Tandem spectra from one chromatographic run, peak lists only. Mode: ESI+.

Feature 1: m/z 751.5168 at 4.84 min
```
751.5181 | 100
751.3978 | 1
```

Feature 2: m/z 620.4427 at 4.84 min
```
620.4419 | 100
558.0219 | 5
540.0065 | 13
477.9880 | 4
393.9689 | 4
333.9504 | 2
331.9573 | 2
289.9456 | 2
```

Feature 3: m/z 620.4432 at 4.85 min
```
620.4429 | 100
558.0118 | 4
540.0073 | 6
477.9869 | 2
393.9755 | 2
```

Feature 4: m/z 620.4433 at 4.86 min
```
620.4420 | 100
540.0071 | 6
393.9710 | 2
321.2400 | 4
```

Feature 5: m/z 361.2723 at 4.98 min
```
361.2713 | 100
359.1790 | 4
341.3341 | 4
319.0463 | 3
289.1280 | 5
247.1228 | 7
149.0945 | 6
```

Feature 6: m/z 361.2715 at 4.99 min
```
361.2697 | 100
353.1891 | 4
346.8459 | 4
322.1767 | 7
224.1491 | 5
201.1590 | 4
192.0392 | 4
189.1627 | 4
163.0746 | 7
158.9636 | 5
```

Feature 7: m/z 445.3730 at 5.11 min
```
445.3686 | 33
443.3373 | 100
420.0284 | 6
343.3396 | 8
225.0795 | 10
194.1947 | 6
165.0862 | 14
163.1093 | 7
161.1284 | 6
99.9851 | 6
```

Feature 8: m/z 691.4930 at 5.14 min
```
691.4971 | 100
689.3843 | 8
670.5237 | 7
614.8750 | 8
526.1026 | 7
398.1396 | 7
365.1372 | 7
337.1040 | 17
239.1166 | 7
144.0730 | 6
```

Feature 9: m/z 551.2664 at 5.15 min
```
551.2646 | 100
549.2355 | 3
524.2789 | 3
523.2706 | 15
515.3172 | 2
495.2729 | 5
463.2129 | 5
424.2496 | 2
422.2390 | 3
421.2032 | 3
```

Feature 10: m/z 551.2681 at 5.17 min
```
551.2670 | 100
549.3795 | 4
549.2513 | 8
537.4429 | 4
537.3865 | 4
524.2819 | 6
523.2774 | 7
497.2523 | 4
465.2183 | 4
117.0885 | 3
```

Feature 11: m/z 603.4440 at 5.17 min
```
603.4489 | 100
601.4135 | 15
463.2895 | 8
398.9083 | 8
392.2550 | 8
364.3764 | 10
315.2002 | 11
313.2390 | 9
189.1328 | 8
176.0750 | 11
```

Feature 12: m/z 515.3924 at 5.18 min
```
515.3927 | 100
513.8149 | 6
513.3510 | 14
513.2895 | 5
439.1978 | 5
375.2007 | 7
345.2051 | 5
307.2571 | 5
168.1366 | 6
84.0521 | 7
```

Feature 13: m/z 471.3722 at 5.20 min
```
471.3677 | 100
469.2940 | 5
451.5269 | 4
402.2598 | 4
345.1465 | 5
327.2339 | 4
286.9934 | 4
245.1264 | 5
165.0932 | 5
123.0723 | 5
```

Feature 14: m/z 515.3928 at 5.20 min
```
515.3914 | 100
350.2620 | 5
341.2535 | 5
339.6847 | 5
273.0197 | 5
249.0729 | 5
238.0640 | 5
200.0740 | 6
172.0799 | 7
155.0135 | 6
```

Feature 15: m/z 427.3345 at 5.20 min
```
425.2968 | 100
325.2578 | 51
324.2520 | 34
263.1869 | 36
224.1556 | 38
189.1600 | 38
170.1197 | 41
165.0930 | 42
163.0984 | 34
149.0874 | 37
```

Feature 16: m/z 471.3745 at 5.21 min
```
469.8576 | 37
469.3629 | 61
469.3104 | 100
468.3537 | 41
455.3542 | 39
304.1247 | 38
231.0161 | 32
211.9788 | 56
176.9914 | 39
168.1021 | 31
```

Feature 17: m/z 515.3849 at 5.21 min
```
515.3895 | 100
513.3557 | 7
459.0159 | 5
411.2849 | 5
341.2859 | 5
313.2441 | 5
273.1736 | 5
197.0745 | 7
151.1491 | 6
121.0988 | 5
```

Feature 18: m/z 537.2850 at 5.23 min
```
537.2857 | 100
535.2748 | 8
524.9742 | 8
522.3021 | 8
510.2957 | 8
509.2936 | 13
494.3298 | 8
423.2719 | 7
413.3231 | 6
380.2206 | 6
```

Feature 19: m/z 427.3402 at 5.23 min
```
427.3412 | 100
425.3539 | 7
425.3053 | 12
411.3667 | 6
410.2383 | 6
382.3276 | 6
374.3337 | 6
299.1839 | 5
193.1140 | 6
142.9377 | 5
```

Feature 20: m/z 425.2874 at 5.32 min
```
425.2828 | 100
367.1577 | 9
365.1370 | 10
351.3010 | 8
295.2378 | 8
277.2148 | 7
180.9883 | 12
165.0889 | 6
147.1194 | 9
83.0805 | 8
```

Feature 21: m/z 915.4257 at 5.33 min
```
822.3064 | 5
602.3174 | 23
601.5005 | 7
601.4457 | 5
601.3074 | 100
545.2459 | 10
527.2383 | 12
523.3556 | 6
419.0669 | 6
259.0379 | 5
```

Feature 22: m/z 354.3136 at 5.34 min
```
352.2194 | 9
332.2961 | 17
331.3008 | 100
325.1085 | 9
313.2953 | 38
295.2607 | 22
277.2511 | 13
237.0581 | 7
131.0847 | 12
91.0367 | 8
```

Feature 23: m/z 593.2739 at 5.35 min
```
593.2764 | 100
591.4498 | 6
591.3076 | 7
590.3995 | 4
590.3185 | 5
525.9733 | 3
505.2247 | 4
447.2244 | 3
133.0979 | 3
99.0750 | 3
```

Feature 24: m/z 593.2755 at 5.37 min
```
593.2743 | 100
591.5284 | 5
591.3812 | 5
590.3021 | 5
536.2582 | 4
446.2534 | 5
310.3011 | 4
234.1806 | 4
180.1032 | 4
129.0532 | 5
```

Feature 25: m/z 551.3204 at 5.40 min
```
551.3209 | 100
549.4164 | 8
549.3842 | 10
549.3027 | 9
548.3944 | 8
509.3292 | 7
495.2644 | 7
477.2305 | 7
288.9896 | 7
258.1654 | 8
```

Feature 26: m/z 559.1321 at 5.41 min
```
559.1298 | 100
441.3288 | 5
373.1038 | 11
337.0994 | 5
300.0665 | 7
286.0016 | 5
207.0462 | 6
200.1173 | 6
104.1040 | 5
87.0383 | 5
```

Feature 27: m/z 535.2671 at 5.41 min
```
535.2668 | 100
533.3248 | 10
373.0970 | 17
372.1034 | 17
371.0954 | 11
359.0221 | 12
355.0732 | 26
299.0649 | 15
285.0139 | 15
223.0617 | 33
```

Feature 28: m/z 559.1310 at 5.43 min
```
559.1296 | 100
557.3931 | 2
374.0926 | 2
373.0980 | 7
371.1092 | 3
357.0660 | 2
355.0625 | 2
286.0116 | 2
225.0641 | 3
223.0618 | 3
```

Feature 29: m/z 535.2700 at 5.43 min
```
535.2715 | 100
372.1043 | 5
371.1010 | 21
357.0707 | 5
356.0677 | 8
355.0675 | 18
299.0621 | 7
297.0844 | 5
225.0407 | 7
223.0603 | 14
```

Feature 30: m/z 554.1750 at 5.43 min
```
551.6275 | 29
373.1089 | 20
372.1008 | 39
371.1020 | 100
356.0721 | 28
355.0696 | 51
299.0617 | 57
297.0802 | 26
286.0088 | 22
223.0626 | 64
```

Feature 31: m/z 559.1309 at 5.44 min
```
559.1335 | 100
557.3676 | 3
374.1013 | 5
373.1006 | 3
281.0472 | 3
265.1015 | 3
265.0149 | 3
223.0634 | 6
207.1345 | 4
77.0538 | 3
```

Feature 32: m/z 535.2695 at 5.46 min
```
535.2717 | 100
533.4196 | 3
497.2822 | 10
490.1426 | 5
449.2857 | 4
433.1672 | 4
265.0389 | 3
205.0002 | 3
142.0205 | 3
97.0630 | 3
```

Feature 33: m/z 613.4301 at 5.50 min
```
613.4317 | 100
611.9084 | 8
611.4122 | 12
611.0446 | 5
556.3690 | 6
317.1829 | 10
310.9066 | 9
305.1652 | 5
263.2322 | 5
155.1439 | 7
```

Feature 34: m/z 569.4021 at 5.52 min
```
569.4026 | 100
567.4119 | 8
567.3284 | 12
551.3445 | 7
416.3089 | 7
406.7057 | 8
365.1942 | 9
306.1894 | 11
256.0931 | 8
133.0965 | 8
```

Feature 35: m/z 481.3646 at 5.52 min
```
481.3580 | 100
479.3507 | 7
479.2608 | 6
478.3235 | 7
463.4198 | 7
458.1254 | 6
339.1096 | 11
337.1161 | 11
190.0984 | 8
157.0946 | 7
```

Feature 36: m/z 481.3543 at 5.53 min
```
481.3524 | 100
479.3270 | 6
461.3273 | 7
447.3074 | 4
442.2998 | 4
405.2312 | 4
340.1432 | 6
265.9180 | 4
189.0869 | 5
165.0496 | 4
```

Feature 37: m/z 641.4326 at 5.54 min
```
641.4405 | 100
639.4308 | 14
639.3329 | 14
631.4098 | 9
585.9367 | 10
367.2477 | 15
325.1940 | 9
309.2676 | 13
120.0636 | 9
117.0863 | 11
```

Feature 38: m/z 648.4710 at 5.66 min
```
338.1102 | 15
337.1046 | 100
291.2122 | 8
233.1723 | 10
175.1319 | 18
146.1085 | 6
137.0919 | 9
117.0861 | 21
115.0723 | 7
108.0749 | 5
```

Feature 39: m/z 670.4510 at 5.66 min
```
670.4573 | 92
668.1194 | 46
667.7902 | 100
667.5179 | 16
667.4496 | 57
667.4026 | 10
466.2641 | 9
412.2277 | 9
273.1935 | 15
133.0934 | 9
```

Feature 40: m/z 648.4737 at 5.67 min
```
338.1034 | 5
337.1044 | 100
224.1645 | 5
204.1511 | 5
175.1325 | 14
166.1240 | 8
157.1183 | 4
137.1042 | 7
117.0892 | 9
87.0393 | 12
```

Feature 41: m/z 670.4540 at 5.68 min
```
670.4556 | 97
668.4520 | 59
668.1212 | 63
667.7853 | 51
667.4568 | 100
667.3690 | 21
644.5885 | 21
286.8604 | 15
244.1661 | 13
215.1434 | 19
```

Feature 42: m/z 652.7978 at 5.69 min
```
447.3000 | 5
339.1123 | 4
338.1082 | 20
337.1046 | 100
233.1772 | 7
195.8015 | 7
195.1419 | 6
137.1040 | 10
117.0867 | 5
108.0824 | 5
```

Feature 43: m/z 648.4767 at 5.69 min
```
338.1119 | 9
337.1042 | 100
233.1704 | 5
175.1312 | 22
157.1156 | 6
137.1043 | 5
117.0867 | 11
108.0824 | 11
99.0754 | 8
79.0561 | 5
```

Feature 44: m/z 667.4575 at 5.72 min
```
667.4482 | 100
665.4936 | 23
664.5800 | 36
644.5801 | 28
643.5936 | 35
629.4012 | 23
380.2407 | 28
337.0934 | 28
292.1611 | 23
117.0842 | 28
```

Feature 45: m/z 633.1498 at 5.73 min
```
633.1515 | 100
374.0986 | 5
373.0973 | 8
372.1000 | 4
361.0296 | 4
357.0661 | 5
356.0653 | 8
355.0629 | 4
299.0607 | 5
225.0346 | 4
```

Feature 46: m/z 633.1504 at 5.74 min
```
633.1510 | 100
374.1006 | 3
373.1002 | 7
372.1022 | 6
371.1006 | 3
357.0654 | 8
356.0688 | 4
223.0622 | 4
117.0871 | 2
108.0838 | 2
```

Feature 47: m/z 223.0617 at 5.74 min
```
223.0640 | 100
208.9998 | 32
208.0287 | 30
207.0277 | 82
201.9735 | 30
180.1078 | 31
163.9699 | 17
157.9953 | 21
156.9817 | 20
137.0943 | 25
```

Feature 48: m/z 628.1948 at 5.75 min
```
625.0320 | 18
445.1164 | 22
373.0991 | 16
372.1021 | 49
371.1029 | 100
356.0684 | 19
355.0682 | 47
299.0643 | 18
285.0139 | 15
223.0631 | 41
```

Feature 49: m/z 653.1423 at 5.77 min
```
563.3757 | 3
505.3289 | 5
338.1098 | 18
337.1049 | 100
233.1760 | 5
186.1119 | 4
175.1310 | 8
137.1003 | 6
108.0802 | 11
99.0770 | 7
```

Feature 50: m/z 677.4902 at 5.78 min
```
675.4918 | 9
641.4659 | 10
367.2419 | 7
365.1349 | 100
338.1032 | 10
337.1059 | 46
262.1912 | 7
255.2153 | 8
233.1696 | 10
175.1263 | 17
```

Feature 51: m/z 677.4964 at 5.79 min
```
366.1407 | 48
365.1371 | 100
337.1031 | 61
291.2195 | 16
233.1765 | 13
204.1577 | 18
175.1315 | 43
137.1032 | 17
117.0864 | 28
108.0817 | 19
```

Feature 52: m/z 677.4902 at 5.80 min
```
675.4623 | 10
366.1334 | 16
365.1358 | 100
337.1029 | 48
262.7082 | 10
175.1309 | 20
137.1011 | 9
117.0879 | 12
115.0718 | 15
108.0830 | 12
```

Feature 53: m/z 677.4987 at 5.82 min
```
366.1408 | 52
365.1348 | 100
337.1056 | 58
321.2045 | 7
233.1729 | 13
204.1546 | 12
175.1302 | 13
137.1033 | 7
108.0816 | 9
99.0802 | 8
```

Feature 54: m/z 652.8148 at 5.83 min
```
338.1122 | 17
337.1041 | 100
233.1706 | 7
215.1490 | 8
206.1382 | 7
195.1461 | 7
175.1302 | 7
137.1024 | 6
117.0861 | 6
108.0824 | 12
```

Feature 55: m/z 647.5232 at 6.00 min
```
357.2791 | 34
339.2725 | 8
338.1070 | 15
337.1035 | 100
233.1712 | 10
175.1305 | 20
166.1243 | 7
117.0883 | 16
108.0811 | 12
101.0925 | 8
```

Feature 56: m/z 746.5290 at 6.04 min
```
744.8428 | 100
505.3235 | 27
389.2564 | 20
302.2102 | 23
273.1859 | 32
215.1436 | 31
186.1239 | 40
175.1336 | 22
157.1224 | 27
117.0861 | 34
```

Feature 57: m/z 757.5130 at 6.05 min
```
757.5148 | 100
755.5311 | 9
682.6489 | 8
680.0738 | 9
291.1562 | 12
273.1833 | 10
186.1286 | 9
175.1316 | 9
157.1233 | 19
117.0913 | 12
```

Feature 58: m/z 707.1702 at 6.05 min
```
707.1686 | 100
373.1030 | 9
371.1149 | 6
365.1333 | 6
360.0343 | 6
357.0690 | 10
355.0707 | 11
225.0549 | 6
224.0590 | 6
223.0601 | 5
```

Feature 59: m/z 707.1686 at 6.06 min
```
707.1685 | 100
373.0964 | 8
365.1354 | 7
361.0188 | 9
357.0686 | 5
356.0621 | 7
355.0723 | 6
301.0600 | 5
224.0630 | 5
223.0586 | 5
```

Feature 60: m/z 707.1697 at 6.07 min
```
707.1705 | 100
447.1193 | 4
430.0861 | 5
373.0941 | 7
372.1028 | 5
371.1030 | 4
365.1528 | 5
365.1280 | 8
357.0735 | 6
233.1798 | 4
```

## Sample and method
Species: Homo sapiens
Acquired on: maXis
Material: feces
Clinical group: healthy
Dataset: DrugMetabolism
Tags: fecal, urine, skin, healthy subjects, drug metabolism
